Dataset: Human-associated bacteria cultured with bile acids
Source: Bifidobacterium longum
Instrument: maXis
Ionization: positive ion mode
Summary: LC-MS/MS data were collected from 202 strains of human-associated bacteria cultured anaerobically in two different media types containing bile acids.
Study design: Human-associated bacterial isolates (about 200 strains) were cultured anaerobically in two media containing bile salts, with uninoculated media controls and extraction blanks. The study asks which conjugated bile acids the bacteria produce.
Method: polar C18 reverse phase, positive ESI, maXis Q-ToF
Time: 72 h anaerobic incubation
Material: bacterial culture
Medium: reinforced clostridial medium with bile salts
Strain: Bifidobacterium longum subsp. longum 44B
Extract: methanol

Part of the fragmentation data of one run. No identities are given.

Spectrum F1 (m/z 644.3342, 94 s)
{84.048, 5}
{102.057, 8}
{129.106, 6}
{143.080, 5}
{175.121, 8}
{188.093, 7}
{244.131, 9}
{256.089, 6}
{262.108, 5}
{263.109, 7}
{300.116, 8}
{344.179, 6}
{370.184, 5}
{439.200, 10}
{457.206, 14}
{474.236, 6}
{503.055, 6}
{513.223, 9}
{581.305, 7}
{583.286, 5}
{589.261, 6}
{644.337, 100}

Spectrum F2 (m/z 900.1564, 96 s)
{116.071, 34}
{117.074, 3}
{136.076, 23}
{147.045, 2}
{262.108, 3}
{263.106, 3}
{279.049, 2}
{279.135, 100}
{280.139, 12}
{281.140, 2}

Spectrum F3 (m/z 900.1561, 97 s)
{116.070, 36}
{136.076, 23}
{262.107, 5}
{279.134, 100}
{280.139, 19}
{622.033, 2}

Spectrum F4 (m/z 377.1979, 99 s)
{84.081, 6}
{114.090, 3}
{116.069, 12}
{136.076, 3}
{150.091, 17}
{154.090, 3}
{156.105, 3}
{180.103, 7}
{198.113, 19}
{199.117, 3}
{215.140, 6}
{216.123, 100}
{217.126, 13}
{218.129, 3}
{234.135, 5}
{242.103, 3}
{244.116, 3}
{293.149, 28}
{294.156, 5}
{323.155, 6}
{341.170, 37}
{359.183, 8}

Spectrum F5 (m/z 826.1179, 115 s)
{188.071, 37}
{189.074, 7}
{205.098, 13}
{540.004, 3}
{622.028, 100}
{623.032, 12}

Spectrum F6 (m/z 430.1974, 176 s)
{84.043, 12}
{86.097, 27}
{102.052, 10}
{116.073, 14}
{130.064, 8}
{183.114, 8}
{223.074, 9}
{261.123, 11}
{270.136, 10}
{287.162, 15}
{310.160, 37}
{310.662, 31}
{311.166, 12}
{316.144, 14}
{330.138, 12}
{359.136, 8}
{380.661, 100}
{381.162, 56}
{381.665, 22}
{407.198, 14}
{423.188, 15}
{430.195, 57}

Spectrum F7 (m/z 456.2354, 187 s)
{116.072, 7}
{119.048, 7}
{120.080, 7}
{136.076, 100}
{137.080, 21}
{169.096, 7}
{213.125, 6}
{217.133, 7}
{229.158, 7}
{230.157, 5}
{235.143, 55}
{236.148, 5}
{249.142, 6}
{252.138, 5}
{263.130, 5}
{292.132, 9}
{325.170, 20}
{361.223, 5}
{383.225, 7}
{405.211, 9}
{406.209, 5}
{439.197, 5}

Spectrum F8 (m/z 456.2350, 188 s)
{91.057, 5}
{116.068, 7}
{119.048, 7}
{120.083, 8}
{129.103, 7}
{136.076, 100}
{217.129, 10}
{229.153, 6}
{235.144, 40}
{236.146, 7}
{245.135, 6}
{292.132, 5}
{294.127, 5}
{308.153, 7}
{322.180, 10}
{325.163, 5}
{376.969, 5}
{383.231, 6}
{384.235, 7}
{401.277, 5}
{405.209, 5}
{440.195, 7}

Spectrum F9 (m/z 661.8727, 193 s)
{86.097, 22}
{101.068, 8}
{120.083, 9}
{169.132, 7}
{179.094, 7}
{209.095, 8}
{242.149, 12}
{244.124, 8}
{245.115, 100}
{246.115, 15}
{297.196, 9}
{297.684, 7}
{342.186, 22}
{345.724, 8}
{397.246, 18}
{398.246, 11}
{455.258, 8}
{468.317, 10}
{472.291, 11}
{496.309, 14}
{583.324, 20}
{584.323, 7}

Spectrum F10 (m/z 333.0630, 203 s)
{86.098, 17}
{127.051, 10}
{130.065, 50}
{159.093, 10}
{166.053, 15}
{171.094, 10}
{177.046, 22}
{183.101, 14}
{187.048, 9}
{202.093, 10}
{204.032, 11}
{214.915, 10}
{243.969, 8}
{246.881, 9}
{249.085, 11}
{258.889, 10}
{277.872, 12}
{293.842, 10}
{296.173, 10}
{297.158, 10}
{303.218, 11}
{333.061, 100}

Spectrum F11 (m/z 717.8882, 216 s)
{86.095, 29}
{120.082, 28}
{129.101, 24}
{200.143, 30}
{215.080, 18}
{226.123, 19}
{245.114, 100}
{365.207, 17}
{381.207, 32}
{382.214, 15}
{409.208, 37}
{437.817, 17}
{456.276, 17}
{480.285, 34}
{508.279, 41}
{509.282, 21}
{555.327, 21}
{562.265, 19}
{583.330, 49}
{584.327, 24}
{682.393, 33}
{686.724, 21}

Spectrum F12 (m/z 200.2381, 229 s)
{84.079, 6}
{90.953, 10}
{91.053, 12}
{95.084, 6}
{114.945, 8}
{115.006, 12}
{116.144, 14}
{120.947, 7}
{128.949, 19}
{133.968, 5}
{155.079, 11}
{158.941, 8}
{176.985, 12}
{182.063, 11}
{200.239, 100}

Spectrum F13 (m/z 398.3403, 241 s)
{152.891, 6}
{157.098, 9}
{158.898, 6}
{159.026, 6}
{164.866, 6}
{180.960, 6}
{182.961, 4}
{185.048, 9}
{205.090, 7}
{207.058, 6}
{209.118, 8}
{224.938, 8}
{305.210, 7}
{307.957, 7}
{309.822, 9}
{314.202, 7}
{328.167, 5}
{381.174, 5}
{398.343, 100}

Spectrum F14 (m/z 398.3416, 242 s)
{100.950, 5}
{115.958, 4}
{120.079, 5}
{130.934, 3}
{167.020, 6}
{175.021, 7}
{224.109, 6}
{236.902, 6}
{240.107, 4}
{242.907, 5}
{247.102, 7}
{273.078, 4}
{280.941, 5}
{280.971, 4}
{286.151, 5}
{292.052, 5}
{294.884, 3}
{330.993, 7}
{346.967, 9}
{347.018, 6}
{396.327, 3}
{398.341, 100}

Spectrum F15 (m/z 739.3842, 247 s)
{80.948, 8}
{84.081, 8}
{110.072, 12}
{129.102, 15}
{145.099, 10}
{194.097, 8}
{199.110, 9}
{311.214, 9}
{319.250, 8}
{386.232, 14}
{395.243, 10}
{410.725, 11}
{428.303, 10}
{479.246, 8}
{537.292, 8}
{577.181, 8}
{577.335, 11}
{602.366, 8}
{637.642, 10}
{661.839, 9}
{676.203, 8}
{739.391, 100}

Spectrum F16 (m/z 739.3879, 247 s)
{84.044, 12}
{110.068, 9}
{120.082, 9}
{171.077, 5}
{175.119, 5}
{185.124, 5}
{195.122, 5}
{200.115, 5}
{226.115, 6}
{264.933, 5}
{336.151, 7}
{356.201, 6}
{417.228, 5}
{448.887, 5}
{456.261, 5}
{462.189, 5}
{505.060, 5}
{562.929, 5}
{570.801, 7}
{703.396, 6}
{720.390, 5}
{739.383, 100}

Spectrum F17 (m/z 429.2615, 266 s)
{84.081, 6}
{86.095, 5}
{90.975, 9}
{151.085, 7}
{164.920, 6}
{166.059, 5}
{188.915, 5}
{190.924, 5}
{211.126, 5}
{213.049, 6}
{215.104, 8}
{229.914, 6}
{261.029, 5}
{285.993, 7}
{301.090, 5}
{320.164, 5}
{334.904, 6}
{345.059, 5}
{360.167, 5}
{398.150, 6}
{427.203, 9}
{429.260, 100}

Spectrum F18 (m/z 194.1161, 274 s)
{82.027, 6}
{92.055, 4}
{105.067, 6}
{107.049, 75}
{108.053, 7}
{119.041, 5}
{135.044, 100}
{136.048, 17}
{147.119, 7}
{178.081, 10}
{194.116, 31}

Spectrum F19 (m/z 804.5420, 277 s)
{85.048, 14}
{101.073, 22}
{171.078, 18}
{221.948, 16}
{288.929, 14}
{325.183, 16}
{370.246, 13}
{413.055, 15}
{416.956, 13}
{505.749, 17}
{510.035, 16}
{589.301, 13}
{598.054, 15}
{604.787, 16}
{631.293, 15}
{633.306, 14}
{644.008, 16}
{691.396, 15}
{722.056, 15}
{750.394, 20}
{802.504, 16}
{804.537, 100}

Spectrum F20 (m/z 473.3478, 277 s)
{95.085, 10}
{185.938, 9}
{192.034, 7}
{194.777, 9}
{200.957, 10}
{226.949, 8}
{250.169, 8}
{266.977, 7}
{272.941, 8}
{278.894, 9}
{280.926, 10}
{296.845, 8}
{311.997, 8}
{315.320, 9}
{339.258, 13}
{345.150, 9}
{380.224, 10}
{385.193, 9}
{424.996, 8}
{434.271, 13}
{437.470, 11}
{473.344, 100}

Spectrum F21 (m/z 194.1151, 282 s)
{81.071, 6}
{107.049, 73}
{108.052, 6}
{111.948, 5}
{135.044, 100}
{136.008, 7}
{136.047, 23}
{136.930, 6}
{146.988, 10}
{151.913, 8}
{167.052, 6}
{176.074, 6}

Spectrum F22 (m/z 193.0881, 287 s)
{83.049, 8}
{84.961, 11}
{95.048, 11}
{98.062, 8}
{105.070, 11}
{107.048, 71}
{110.075, 9}
{111.052, 9}
{122.087, 9}
{131.077, 9}
{134.057, 8}
{135.043, 100}
{136.045, 11}
{137.069, 10}
{153.140, 12}
{174.067, 8}

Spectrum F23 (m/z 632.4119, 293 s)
{147.117, 2}
{245.153, 2}
{337.253, 5}
{355.264, 100}
{356.267, 24}
{357.270, 3}
{373.273, 20}
{374.276, 4}
{410.264, 3}
{428.268, 3}
{429.228, 2}
{431.279, 12}
{432.283, 2}
{447.242, 17}
{448.245, 5}
{465.254, 31}
{466.256, 7}
{483.264, 7}

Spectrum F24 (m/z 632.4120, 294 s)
{159.117, 3}
{245.151, 4}
{337.252, 4}
{355.264, 100}
{356.266, 27}
{357.271, 6}
{373.275, 19}
{374.278, 7}
{401.253, 3}
{419.262, 3}
{429.231, 2}
{431.277, 17}
{432.284, 5}
{437.776, 2}
{447.243, 17}
{448.249, 5}
{465.254, 30}
{466.257, 7}
{483.263, 6}

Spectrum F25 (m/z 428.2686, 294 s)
{133.102, 2}
{147.119, 3}
{159.117, 4}
{185.132, 3}
{199.149, 4}
{213.163, 5}
{215.178, 2}
{227.149, 2}
{227.180, 3}
{245.154, 5}
{254.201, 3}
{259.171, 3}
{261.188, 3}
{319.246, 3}
{337.256, 6}
{355.264, 100}
{356.268, 27}
{357.269, 2}
{373.275, 6}
{374.277, 2}
{393.208, 2}
{411.220, 5}

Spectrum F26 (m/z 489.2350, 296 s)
{80.947, 100}
{81.074, 11}
{82.945, 28}
{181.066, 10}
{214.162, 11}
{219.149, 12}
{239.179, 9}
{411.227, 10}
{429.234, 26}
{430.235, 14}
{431.278, 88}
{432.275, 15}
{433.243, 25}
{447.241, 55}
{448.238, 14}
{448.451, 9}
{449.236, 9}
{453.100, 10}
{453.259, 31}
{454.269, 21}
{465.253, 82}
{466.246, 12}

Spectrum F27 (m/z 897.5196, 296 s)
{80.948, 4}
{82.945, 3}
{120.077, 2}
{341.155, 3}
{355.259, 2}
{373.263, 4}
{431.279, 5}
{432.280, 5}
{453.267, 5}
{454.261, 4}
{471.276, 2}
{489.235, 100}
{490.237, 18}
{491.156, 2}
{491.235, 22}
{492.249, 5}
{517.801, 3}
{609.315, 2}
{686.712, 3}
{857.548, 3}
{861.527, 4}
{882.588, 2}

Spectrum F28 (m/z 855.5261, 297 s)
{136.075, 8}
{248.150, 8}
{355.265, 12}
{429.209, 7}
{431.280, 20}
{432.269, 8}
{447.244, 35}
{449.314, 9}
{453.260, 29}
{454.265, 8}
{465.256, 53}
{466.253, 25}
{483.260, 19}
{496.251, 6}
{527.263, 7}
{625.311, 7}
{644.020, 15}
{786.351, 8}
{804.049, 7}
{804.726, 9}
{823.491, 10}
{855.532, 100}

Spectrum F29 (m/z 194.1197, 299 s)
{84.960, 9}
{105.072, 7}
{107.049, 36}
{107.088, 9}
{108.054, 11}
{124.073, 6}
{135.044, 100}
{135.074, 7}
{135.181, 5}
{136.048, 30}
{137.049, 5}
{155.079, 7}
{194.119, 13}

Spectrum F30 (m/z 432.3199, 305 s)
{113.043, 57}
{116.986, 60}
{123.062, 55}
{135.122, 75}
{157.103, 71}
{200.023, 53}
{201.174, 63}
{212.903, 70}
{239.182, 76}
{253.200, 58}
{258.199, 76}
{275.066, 60}
{280.826, 68}
{304.190, 64}
{304.916, 58}
{336.284, 68}
{339.736, 59}
{369.138, 66}
{376.972, 58}
{404.988, 64}
{414.302, 100}
{414.964, 60}
